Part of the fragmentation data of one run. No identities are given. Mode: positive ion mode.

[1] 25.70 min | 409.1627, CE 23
55.966 [0.203]
203.893 [0.210]
232.777 [0.216]
272.320 [0.243]
295.094 [0.243]
409.162 [1.000]

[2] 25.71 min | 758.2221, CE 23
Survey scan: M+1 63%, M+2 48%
80.948 [0.053]
88.106 [0.040]
104.017 [0.044]
149.045 [0.074]
167.056 [0.169]
174.206 [0.040]
191.914 [0.041]
221.085 [0.158]
225.044 [0.135]
239.095 [0.179]
281.051 [0.346]
295.104 [0.100]
299.061 [1.000]
341.018 [0.080]
355.070 [0.420]
359.028 [0.474]
415.036 [0.437]
429.088 [0.592]
503.107 [0.506]
758.226 [0.080]

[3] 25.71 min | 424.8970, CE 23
94.891 [0.560]
117.135 [0.564]
161.901 [0.514]
202.089 [1.000]
293.040 [0.522]

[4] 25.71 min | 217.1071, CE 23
59.996 [0.311]
125.930 [0.279]
167.822 [0.284]
217.107 [1.000]

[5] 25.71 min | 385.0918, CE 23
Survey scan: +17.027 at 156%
81.955 [0.120]
183.094 [0.120]
262.316 [0.127]
385.093 [1.000]

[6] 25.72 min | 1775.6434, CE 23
202.089 [1.000]
211.337 [0.537]
214.977 [0.623]
543.961 [0.554]
668.759 [0.618]
849.757 [0.594]
874.818 [0.595]

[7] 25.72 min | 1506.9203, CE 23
203.400 [0.923]
225.729 [1.000]
367.256 [0.949]
403.605 [0.968]
488.937 [0.847]
528.655 [0.954]
913.839 [0.854]
1061.464 [0.935]

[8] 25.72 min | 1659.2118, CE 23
155.019 [0.965]
169.968 [0.808]
186.859 [0.870]
313.357 [0.923]
373.233 [0.984]
410.974 [0.910]
959.898 [1.000]
1569.614 [0.979]

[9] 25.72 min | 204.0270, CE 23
75.974 [0.181]
88.978 [0.158]
204.027 [1.000]

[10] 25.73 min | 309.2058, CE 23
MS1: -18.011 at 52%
80.103 [0.920]
85.025 [0.823]
88.000 [0.914]
126.851 [0.954]
131.979 [1.000]
198.065 [0.884]
218.125 [0.918]

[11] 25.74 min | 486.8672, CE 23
86.103 [0.827]
105.089 [0.920]
136.965 [1.000]
154.932 [0.836]
195.083 [0.805]
467.957 [0.798]

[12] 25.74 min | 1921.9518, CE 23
995.306 [0.991]
1707.183 [0.876]
1854.657 [1.000]

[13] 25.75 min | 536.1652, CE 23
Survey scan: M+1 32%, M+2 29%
64.043 [0.226]
77.914 [0.228]
143.841 [0.256]
202.066 [0.379]
218.022 [0.212]
230.764 [0.224]
281.051 [0.386]
299.061 [1.000]
378.966 [0.214]
415.037 [0.473]
431.843 [0.223]
503.107 [0.338]

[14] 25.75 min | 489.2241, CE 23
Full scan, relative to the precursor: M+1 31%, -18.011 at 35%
226.029 [0.074]
366.892 [0.076]
428.168 [0.091]
489.224 [1.000]

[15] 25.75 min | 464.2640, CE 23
204.877 [0.886]
350.255 [0.892]
395.956 [1.000]
461.045 [0.908]

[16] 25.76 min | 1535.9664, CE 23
153.896 [0.742]
388.118 [0.883]
390.411 [0.910]
536.803 [0.940]
672.730 [0.834]
987.502 [1.000]
1027.958 [0.977]
1046.621 [0.969]
1199.979 [0.945]

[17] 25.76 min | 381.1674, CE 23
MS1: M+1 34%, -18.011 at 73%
217.821 [0.075]
240.742 [0.069]
300.825 [0.063]
312.859 [0.097]
381.167 [1.000]

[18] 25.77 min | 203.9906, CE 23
57.055 [0.149]
142.162 [0.143]
158.192 [0.152]
203.990 [1.000]

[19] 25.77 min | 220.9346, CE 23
55.050 [0.174]
65.929 [0.197]
78.084 [0.211]
90.977 [1.000]
161.096 [0.242]
189.194 [0.240]

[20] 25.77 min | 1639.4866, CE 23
191.546 [0.675]
221.376 [0.630]
252.661 [0.871]
274.749 [0.718]
309.766 [0.664]
431.607 [0.621]
459.405 [1.000]
503.026 [0.735]
666.883 [0.729]
666.955 [0.694]
729.305 [0.699]
1090.847 [0.781]

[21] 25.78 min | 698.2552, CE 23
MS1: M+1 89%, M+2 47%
77.006 [0.378]
103.034 [0.467]
128.923 [0.394]
139.874 [0.338]
189.920 [0.361]
218.087 [0.343]
221.084 [0.380]
230.273 [0.400]
239.095 [0.419]
295.103 [0.830]
367.428 [0.372]
369.122 [1.000]
653.811 [0.525]

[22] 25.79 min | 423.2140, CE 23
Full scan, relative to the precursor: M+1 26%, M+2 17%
83.940 [0.062]
123.929 [0.060]
243.875 [0.062]
423.214 [1.000]

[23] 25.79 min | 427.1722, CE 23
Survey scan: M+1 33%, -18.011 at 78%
52.941 [0.161]
74.020 [0.170]
77.002 [0.154]
97.070 [0.174]
109.135 [0.174]
163.860 [0.177]
231.793 [0.170]
236.855 [0.196]
360.123 [0.177]
427.173 [1.000]

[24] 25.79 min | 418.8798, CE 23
57.315 [0.851]
60.774 [0.791]
66.634 [0.793]
67.029 [0.888]
74.419 [0.779]
95.193 [0.910]
125.024 [1.000]
170.650 [0.840]
235.162 [0.798]
264.661 [0.871]
341.586 [0.943]

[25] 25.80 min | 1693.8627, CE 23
228.937 [0.895]
345.506 [0.740]
361.994 [0.857]
417.674 [0.928]
502.207 [0.851]
754.518 [0.901]
784.528 [1.000]
924.884 [0.812]
935.862 [0.819]

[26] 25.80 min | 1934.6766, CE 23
160.722 [0.695]
191.801 [0.736]
319.367 [0.698]
476.134 [0.736]
512.519 [0.774]
627.288 [0.776]
775.542 [0.765]
823.496 [0.803]
1346.814 [0.842]
1467.790 [1.000]
1929.130 [0.999]

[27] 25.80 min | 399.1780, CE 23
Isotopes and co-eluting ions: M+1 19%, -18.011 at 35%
77.636 [0.032]
77.836 [0.027]
90.667 [0.024]
117.378 [0.024]
128.766 [0.027]
166.402 [0.026]
235.890 [0.025]
305.438 [0.026]
395.268 [0.029]
399.178 [1.000]

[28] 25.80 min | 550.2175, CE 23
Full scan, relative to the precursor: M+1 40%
75.041 [0.536]
101.988 [0.607]
150.057 [0.524]
202.089 [1.000]
379.108 [0.592]
511.194 [0.675]
547.195 [0.626]

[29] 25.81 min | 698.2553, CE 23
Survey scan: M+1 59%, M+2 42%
79.869 [1.000]
91.025 [0.951]
92.098 [0.896]
118.087 [0.994]
161.909 [0.870]
304.857 [0.920]
571.607 [0.968]

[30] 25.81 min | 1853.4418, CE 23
156.137 [0.593]
157.866 [0.599]
186.734 [0.541]
192.864 [0.480]
202.089 [1.000]
204.893 [0.530]
251.763 [0.646]
264.510 [0.564]
277.349 [0.498]
513.042 [0.557]
589.879 [0.524]
1419.002 [0.590]
1754.120 [0.612]

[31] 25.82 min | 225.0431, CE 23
113.061 [0.256]
141.910 [0.295]
154.157 [0.253]
225.043 [1.000]

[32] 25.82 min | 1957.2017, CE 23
202.089 [1.000]
213.242 [0.619]
303.418 [0.569]
309.670 [0.669]
361.057 [0.576]
388.942 [0.509]
660.449 [0.551]
1106.796 [0.670]
1322.427 [0.598]
1839.840 [0.560]

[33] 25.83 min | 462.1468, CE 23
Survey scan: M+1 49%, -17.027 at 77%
63.378 [0.901]
64.785 [0.856]
68.343 [0.810]
73.773 [0.774]
86.638 [0.822]
106.985 [1.000]
196.639 [0.873]
206.560 [0.984]

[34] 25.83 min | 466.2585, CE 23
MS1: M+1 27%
124.056 [0.555]
202.089 [1.000]
426.798 [0.444]
455.469 [0.470]

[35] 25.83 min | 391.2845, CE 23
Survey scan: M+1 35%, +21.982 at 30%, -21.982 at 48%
66.024 [0.864]
67.942 [0.843]
136.964 [0.845]
215.189 [1.000]
268.866 [0.816]

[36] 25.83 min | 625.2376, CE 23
120.134 [0.781]
202.044 [0.978]
205.901 [0.793]
307.947 [0.876]
345.348 [0.864]
369.100 [1.000]
473.824 [0.988]

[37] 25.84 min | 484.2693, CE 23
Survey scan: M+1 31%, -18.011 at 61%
59.945 [0.391]
110.975 [0.420]
144.927 [0.384]
195.106 [0.416]
410.409 [0.529]
484.275 [1.000]

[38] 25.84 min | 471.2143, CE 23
50.992 [0.264]
53.944 [0.317]
69.037 [0.245]
329.334 [0.303]
365.970 [0.269]
471.215 [1.000]

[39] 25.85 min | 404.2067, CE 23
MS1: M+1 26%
70.073 [0.904]
220.836 [0.842]
249.112 [0.947]
258.844 [0.854]
353.947 [1.000]
363.398 [0.934]
373.144 [0.880]

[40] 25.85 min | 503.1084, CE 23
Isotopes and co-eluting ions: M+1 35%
104.062 [0.193]
130.873 [0.217]
258.270 [0.217]
281.052 [0.222]
283.348 [0.214]
299.062 [1.000]
306.690 [0.204]
344.978 [0.270]
359.028 [0.292]
387.778 [0.226]
415.036 [0.666]

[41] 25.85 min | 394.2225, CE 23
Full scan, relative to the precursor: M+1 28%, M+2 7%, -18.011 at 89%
59.884 [0.811]
82.752 [0.819]
147.136 [1.000]
222.201 [0.849]

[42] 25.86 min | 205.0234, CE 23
56.023 [0.104]
83.919 [0.082]
87.016 [0.094]
88.978 [0.096]
205.023 [1.000]

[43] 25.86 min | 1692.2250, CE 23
165.578 [0.743]
173.715 [0.744]
205.181 [0.731]
475.666 [0.911]
513.138 [0.815]
766.341 [0.814]
905.159 [0.943]
966.082 [0.782]
1023.216 [0.971]
1398.593 [0.811]
1460.848 [0.835]
1533.246 [1.000]

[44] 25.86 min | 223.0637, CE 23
66.382 [0.109]
66.385 [0.118]
80.724 [0.117]
151.676 [0.125]
223.063 [1.000]

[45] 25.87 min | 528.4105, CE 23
63.462 [0.836]
81.151 [0.776]
88.660 [0.760]
100.368 [0.747]
125.273 [0.756]
145.102 [0.703]
297.071 [1.000]
389.616 [0.771]

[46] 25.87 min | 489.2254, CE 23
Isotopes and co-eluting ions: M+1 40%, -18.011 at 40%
173.866 [0.858]
199.175 [0.866]
293.917 [0.914]
294.790 [0.935]
390.923 [1.000]

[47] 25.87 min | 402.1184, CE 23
58.487 [0.690]
64.822 [0.633]
66.230 [0.715]
73.348 [0.788]
76.434 [0.585]
95.383 [0.633]
104.236 [0.640]
122.342 [0.659]
141.665 [0.654]
204.027 [1.000]
248.442 [0.674]
268.590 [0.738]
329.584 [0.769]

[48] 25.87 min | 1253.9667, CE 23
464.808 [0.837]
464.851 [0.882]
598.071 [0.952]
614.895 [0.915]
628.996 [0.920]
681.048 [0.907]
710.268 [0.883]
736.745 [0.986]
901.621 [1.000]

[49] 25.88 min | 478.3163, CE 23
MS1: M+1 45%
89.910 [0.876]
102.932 [0.818]
114.041 [0.824]
134.067 [1.000]
137.114 [0.918]
141.170 [0.886]
170.898 [0.946]
339.219 [0.938]
348.419 [0.921]

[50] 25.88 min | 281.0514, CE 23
51.916 [0.258]
62.379 [0.295]
69.445 [0.272]
78.522 [0.313]
143.646 [0.288]
158.051 [0.343]
281.051 [1.000]

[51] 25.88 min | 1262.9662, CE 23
168.195 [0.766]
171.824 [0.940]
256.315 [0.980]
345.080 [1.000]
426.740 [0.911]
439.498 [0.930]

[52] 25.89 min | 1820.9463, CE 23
160.738 [0.888]
186.178 [1.000]
196.111 [0.784]
232.779 [0.925]
266.575 [0.979]
346.553 [0.889]
478.174 [0.966]
549.726 [0.811]
555.071 [0.888]
697.263 [0.997]
797.349 [0.815]

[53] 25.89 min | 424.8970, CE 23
97.097 [1.000]
100.906 [0.789]
134.845 [0.955]
410.349 [0.822]

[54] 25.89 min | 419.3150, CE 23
82.105 [0.790]
287.235 [0.971]
344.318 [0.749]
365.733 [1.000]

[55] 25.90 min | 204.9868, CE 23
46.018 [0.112]
91.075 [0.122]
96.908 [0.111]
204.987 [1.000]

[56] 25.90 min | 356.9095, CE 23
54.920 [0.877]
55.015 [0.992]
61.941 [0.988]
63.050 [0.952]
214.892 [0.897]
269.113 [0.921]
287.006 [1.000]

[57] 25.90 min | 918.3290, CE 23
145.157 [1.000]
146.867 [0.899]
302.752 [0.750]
323.324 [0.785]
460.134 [0.871]
536.615 [0.934]

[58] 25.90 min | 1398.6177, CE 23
210.142 [0.955]
294.752 [0.957]
334.402 [0.917]
340.875 [1.000]
524.035 [0.994]
650.582 [0.982]

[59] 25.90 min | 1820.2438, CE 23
160.254 [0.699]
202.066 [1.000]
239.571 [0.671]
296.633 [0.740]
861.321 [0.719]
1291.195 [0.699]
1783.741 [0.809]

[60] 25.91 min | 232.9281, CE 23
61.998 [0.957]
87.116 [1.000]
230.839 [0.886]

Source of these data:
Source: Homo sapiens
Acquired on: Thermo Orbitrap Exploris 240
Sample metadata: treatment: HCMV infection (TB40/E-GFP); time: 24 hours post infection; strain: HFF-hTERT fibroblasts; material: cultured fibroblast cells; sample source: Primary human fibroblast cells (HFF); chromatography: Reversed phase; Phenomenex Kinetex C18 (100 x 2.1mm,2.6um)
Data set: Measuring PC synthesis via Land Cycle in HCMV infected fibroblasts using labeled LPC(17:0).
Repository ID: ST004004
